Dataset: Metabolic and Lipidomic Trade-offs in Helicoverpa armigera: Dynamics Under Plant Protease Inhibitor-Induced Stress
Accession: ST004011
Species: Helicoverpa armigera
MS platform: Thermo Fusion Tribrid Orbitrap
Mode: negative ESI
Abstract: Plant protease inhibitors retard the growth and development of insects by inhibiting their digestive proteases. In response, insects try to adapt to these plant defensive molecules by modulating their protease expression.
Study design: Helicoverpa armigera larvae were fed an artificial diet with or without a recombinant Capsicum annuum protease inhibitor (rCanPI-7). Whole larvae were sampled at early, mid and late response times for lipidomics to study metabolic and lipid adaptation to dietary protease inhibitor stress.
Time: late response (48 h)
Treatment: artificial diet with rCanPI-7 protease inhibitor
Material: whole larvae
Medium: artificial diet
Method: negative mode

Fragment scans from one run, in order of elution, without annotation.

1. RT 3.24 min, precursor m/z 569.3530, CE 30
242.0798 <3>
244.0845 <3>
281.2487 <43>
282.2521 <100>
283.2551 <58>
284.2578 <45>
509.3336 <16>

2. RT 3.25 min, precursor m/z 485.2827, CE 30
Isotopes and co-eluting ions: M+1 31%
173.4891 <2>
485.2828 <100>

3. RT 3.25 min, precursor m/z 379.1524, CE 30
94.8752 <95>
170.9194 <90>
222.8557 <96>
273.7995 <100>
326.1361 <94>
351.7544 <91>

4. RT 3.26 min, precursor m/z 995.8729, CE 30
95.0999 <70>
125.8856 <73>
168.8077 <71>
199.2420 <67>
268.8777 <78>
281.2505 <91>
288.9394 <69>
371.1767 <80>
375.1258 <73>
410.4209 <100>
722.4141 <73>

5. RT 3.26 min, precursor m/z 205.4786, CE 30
85.2094 <28>
146.7133 <28>
148.1431 <30>
173.4833 <100>
173.4922 <54>

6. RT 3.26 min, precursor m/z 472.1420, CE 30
144.7158 <10>
173.4846 <100>
173.4941 <31>
192.7360 <10>
239.5746 <10>
281.8463 <10>
294.9855 <10>
310.9654 <10>

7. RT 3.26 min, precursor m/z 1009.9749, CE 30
77.8813 <75>
80.9167 <77>
184.1680 <77>
423.2511 <93>
552.5544 <81>
616.9587 <82>
625.1085 <86>
900.4390 <100>

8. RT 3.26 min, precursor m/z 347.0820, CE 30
78.5757 <10>
79.7755 <12>
92.5388 <10>
122.7798 <13>
134.8365 <12>
157.5706 <14>
173.4854 <100>
273.7818 <12>
301.1662 <52>

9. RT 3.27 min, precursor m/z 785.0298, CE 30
84.8826 <92>
102.0259 <83>
111.1171 <86>
128.8552 <92>
134.8649 <82>
200.2122 <100>
289.2033 <90>
494.4254 <96>
620.3883 <88>

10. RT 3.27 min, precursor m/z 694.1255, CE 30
175.9713 <99>
229.7535 <99>
263.9904 <88>
424.7871 <95>
449.3777 <84>
543.2150 <100>
575.1819 <89>

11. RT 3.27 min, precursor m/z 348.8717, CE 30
76.3847 <16>
82.6818 <17>
94.5927 <20>
108.4963 <18>
128.3968 <17>
134.0750 <20>
141.1846 <21>
145.6301 <17>
173.4846 <100>
173.4937 <26>
247.5573 <20>
317.2433 <22>
330.4566 <18>
339.6151 <20>

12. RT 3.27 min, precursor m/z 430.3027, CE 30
83.9238 <90>
88.9537 <89>
93.0189 <79>
245.1183 <82>
383.8957 <90>
389.7637 <88>
405.3148 <100>

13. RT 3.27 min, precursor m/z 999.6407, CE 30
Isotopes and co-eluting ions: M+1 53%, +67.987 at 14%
214.0486 <3>
281.2488 <100>
478.2943 <18>

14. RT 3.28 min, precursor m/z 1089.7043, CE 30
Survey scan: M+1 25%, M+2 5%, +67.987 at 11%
242.0805 <3>
281.2487 <100>
282.2521 <76>
283.2552 <20>
506.3254 <34>
507.3289 <43>
508.3317 <21>

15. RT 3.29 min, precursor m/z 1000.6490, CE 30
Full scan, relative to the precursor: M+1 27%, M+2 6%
214.0484 <3>
281.2487 <100>
282.2521 <57>
478.2942 <14>
479.2976 <13>

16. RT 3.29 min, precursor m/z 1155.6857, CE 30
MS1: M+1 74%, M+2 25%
112.9855 <100>
122.1638 <5>
137.9799 <5>
149.8872 <5>
163.1300 <4>
281.2483 <37>
366.3234 <5>
411.0706 <4>
503.7722 <5>
506.3253 <13>
699.9100 <5>
740.1725 <5>
762.2765 <6>
855.4396 <6>
915.4957 <5>
920.8607 <5>

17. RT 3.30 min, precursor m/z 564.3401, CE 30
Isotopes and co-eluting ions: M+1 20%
224.0693 <5>
242.0801 <2>
279.2331 <100>
504.3098 <15>

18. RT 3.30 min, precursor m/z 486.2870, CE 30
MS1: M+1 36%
141.9736 <1>
372.7582 <1>
407.0894 <1>
486.2863 <100>

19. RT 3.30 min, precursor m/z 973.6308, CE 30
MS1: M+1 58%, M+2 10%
76.9575 <3>
89.9201 <2>
196.0380 <5>
214.0485 <2>
254.1680 <2>
255.2331 <41>
279.9694 <2>
281.2488 <100>
297.3688 <2>
383.2906 <4>
443.5348 <2>
452.2786 <18>
478.2929 <14>
505.6901 <2>
634.7366 <2>
961.7869 <2>

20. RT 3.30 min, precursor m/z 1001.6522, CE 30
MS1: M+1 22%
214.0486 <4>
281.2487 <100>
282.2521 <72>
283.2551 <22>
478.2942 <10>
479.2980 <13>
480.3017 <9>

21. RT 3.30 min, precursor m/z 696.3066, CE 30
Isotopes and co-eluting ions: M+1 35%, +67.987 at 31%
97.0510 <3>
146.9612 <41>
148.8091 <4>
148.8204 <6>
148.8306 <11>
148.8412 <10>
148.8503 <6>
148.8604 <3>
174.9561 <100>
179.1533 <3>
206.8950 <3>
555.5855 <3>

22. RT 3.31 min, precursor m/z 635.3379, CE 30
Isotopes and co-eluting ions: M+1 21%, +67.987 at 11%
112.9855 <100>
113.9887 <9>
281.2486 <5>
282.2525 <4>

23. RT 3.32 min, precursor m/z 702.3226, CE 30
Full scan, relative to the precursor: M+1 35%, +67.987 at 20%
112.9855 <100>
252.0544 <3>
281.2483 <7>
332.1685 <3>
409.1549 <4>
570.8354 <4>
593.6998 <3>
666.5048 <3>

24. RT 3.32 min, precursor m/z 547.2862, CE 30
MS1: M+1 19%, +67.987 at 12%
214.0480 <3>
281.2488 <35>
282.2520 <100>
479.2975 <9>

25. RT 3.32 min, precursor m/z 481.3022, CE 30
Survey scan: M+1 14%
216.0529 <2>
256.2359 <4>
281.2487 <28>
282.2521 <100>
283.2551 <49>
284.2578 <71>
481.3029 <2>

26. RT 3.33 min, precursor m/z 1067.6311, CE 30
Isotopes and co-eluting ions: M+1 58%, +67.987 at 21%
214.0488 <4>
281.2487 <100>
478.2939 <53>

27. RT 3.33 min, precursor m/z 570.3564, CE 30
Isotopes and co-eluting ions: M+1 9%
195.9360 <7>
281.2490 <46>
282.2520 <87>
283.2552 <100>
284.2581 <49>
285.2603 <31>
314.2166 <7>
510.3365 <19>

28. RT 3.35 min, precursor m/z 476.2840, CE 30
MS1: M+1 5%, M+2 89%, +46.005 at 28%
196.0380 <5>
214.0485 <2>
279.2330 <100>
476.2786 <2>

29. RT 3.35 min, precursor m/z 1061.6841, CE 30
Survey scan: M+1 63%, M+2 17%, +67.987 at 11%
110.1087 <3>
224.0691 <5>
242.0799 <6>
255.2332 <52>
281.2487 <100>
385.7881 <3>
480.3092 <62>
490.8583 <4>
506.3258 <53>
579.3966 <4>
704.4518 <3>

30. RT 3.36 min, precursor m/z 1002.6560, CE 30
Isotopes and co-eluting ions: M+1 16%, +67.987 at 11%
119.9708 <5>
154.9766 <5>
178.8677 <5>
281.2488 <88>
282.2521 <100>
283.2559 <47>
284.2582 <11>
383.8559 <5>
478.2937 <6>
479.2980 <14>
480.2999 <10>
551.5590 <6>
815.6198 <6>
857.6791 <6>

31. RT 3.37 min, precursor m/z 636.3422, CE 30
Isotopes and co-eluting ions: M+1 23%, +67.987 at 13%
112.9855 <100>
113.1051 <9>
113.9886 <17>
114.9898 <22>
125.1356 <10>
130.1255 <12>
213.1735 <12>
281.2487 <38>
492.8268 <11>
522.3666 <14>
581.1570 <13>

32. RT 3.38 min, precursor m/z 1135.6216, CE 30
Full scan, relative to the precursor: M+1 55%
99.9527 <8>
124.9605 <8>
126.1281 <9>
191.1927 <8>
200.8323 <9>
242.0942 <10>
281.2489 <100>
314.3447 <8>
352.2287 <9>
406.8184 <9>
452.8384 <9>
473.7361 <10>
478.2946 <71>
546.2805 <10>
546.7915 <12>

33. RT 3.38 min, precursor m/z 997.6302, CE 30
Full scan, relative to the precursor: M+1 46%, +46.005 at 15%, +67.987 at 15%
89.8942 <7>
108.0540 <6>
109.9847 <6>
164.1321 <7>
208.1546 <7>
216.9348 <6>
279.2331 <100>
281.2485 <40>
407.0387 <9>
407.0650 <7>
476.2782 <19>
481.3975 <7>
568.2485 <7>
630.1984 <7>
807.7861 <8>

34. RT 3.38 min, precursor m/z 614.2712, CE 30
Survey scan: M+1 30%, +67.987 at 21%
147.1251 <2>
281.2488 <100>
282.2519 <4>
345.1102 <3>
365.6934 <2>
401.9852 <2>
450.5355 <2>
478.2943 <27>
603.3136 <3>

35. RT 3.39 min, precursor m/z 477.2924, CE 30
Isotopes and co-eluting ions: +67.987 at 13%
196.0379 <5>
214.0480 <3>
279.2331 <32>
280.2365 <100>

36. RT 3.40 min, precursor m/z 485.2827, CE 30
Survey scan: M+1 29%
173.4865 <2>
485.2829 <100>

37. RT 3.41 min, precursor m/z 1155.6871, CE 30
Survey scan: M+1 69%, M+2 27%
112.9855 <100>
281.2481 <36>
506.3264 <23>
676.4801 <6>
701.9116 <6>

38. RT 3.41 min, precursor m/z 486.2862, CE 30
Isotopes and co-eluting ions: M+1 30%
104.8480 <1>
183.8507 <1>
309.3455 <1>
356.9637 <1>
403.0613 <1>
406.7824 <1>
430.1038 <1>
470.0888 <1>
486.2862 <100>

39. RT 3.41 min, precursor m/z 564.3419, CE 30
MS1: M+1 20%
224.0693 <5>
242.0797 <2>
279.2331 <100>
504.3100 <17>

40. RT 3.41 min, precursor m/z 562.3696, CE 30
105.0441 <3>
183.0896 <4>
277.2168 <5>
281.2487 <100>
327.6547 <4>
478.2948 <6>

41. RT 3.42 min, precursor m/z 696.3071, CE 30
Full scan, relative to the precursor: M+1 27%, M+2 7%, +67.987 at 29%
78.0280 <4>
94.0178 <4>
104.9649 <4>
146.9611 <36>
174.9561 <100>
207.1648 <4>
292.0352 <4>
618.7238 <4>

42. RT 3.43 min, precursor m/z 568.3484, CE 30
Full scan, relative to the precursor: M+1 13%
242.0799 <3>
243.0839 <2>
281.2488 <87>
282.2521 <93>
283.2549 <100>
507.3296 <3>
508.3314 <20>

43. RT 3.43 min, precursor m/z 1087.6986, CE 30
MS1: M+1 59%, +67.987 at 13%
242.0802 <3>
281.2487 <100>
506.3254 <50>

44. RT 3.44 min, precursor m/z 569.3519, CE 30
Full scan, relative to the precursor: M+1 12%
281.2488 <41>
282.2521 <100>
283.2551 <56>
284.2579 <45>
507.3278 <2>
509.3337 <19>

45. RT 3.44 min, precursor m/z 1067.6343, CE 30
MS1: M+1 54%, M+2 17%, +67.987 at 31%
214.0486 <3>
281.2487 <100>
405.4632 <2>
478.2942 <49>
911.9816 <2>

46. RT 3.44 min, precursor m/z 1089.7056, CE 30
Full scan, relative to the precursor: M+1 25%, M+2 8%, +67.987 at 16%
114.8564 <4>
243.1384 <4>
250.8470 <3>
255.8049 <4>
279.3297 <4>
281.2488 <100>
282.2521 <81>
283.2548 <21>
299.7580 <5>
349.7073 <5>
375.1328 <4>
407.9017 <6>
506.3253 <37>
507.3285 <50>
507.3652 <5>
508.3318 <25>
755.8861 <5>
841.1407 <5>

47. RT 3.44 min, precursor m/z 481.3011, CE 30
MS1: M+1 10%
216.0529 <2>
281.2486 <32>
282.2522 <100>
283.2551 <58>
284.2578 <76>

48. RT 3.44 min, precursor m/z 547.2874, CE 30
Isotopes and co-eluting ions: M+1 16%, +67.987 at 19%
214.0495 <2>
281.2489 <35>
282.2521 <100>
479.2978 <8>

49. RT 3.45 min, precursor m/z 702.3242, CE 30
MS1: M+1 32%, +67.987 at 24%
112.9856 <100>
124.1443 <2>
148.8100 <3>
148.8190 <4>
148.8286 <8>
148.8392 <8>
148.8489 <4>
180.9726 <4>
281.2495 <3>
616.3292 <2>

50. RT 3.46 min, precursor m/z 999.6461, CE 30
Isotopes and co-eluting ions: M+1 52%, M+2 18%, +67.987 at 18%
214.0486 <2>
281.2487 <100>
478.2942 <16>

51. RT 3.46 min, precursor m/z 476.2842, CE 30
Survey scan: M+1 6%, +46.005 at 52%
196.0381 <6>
279.2331 <100>
476.2790 <3>
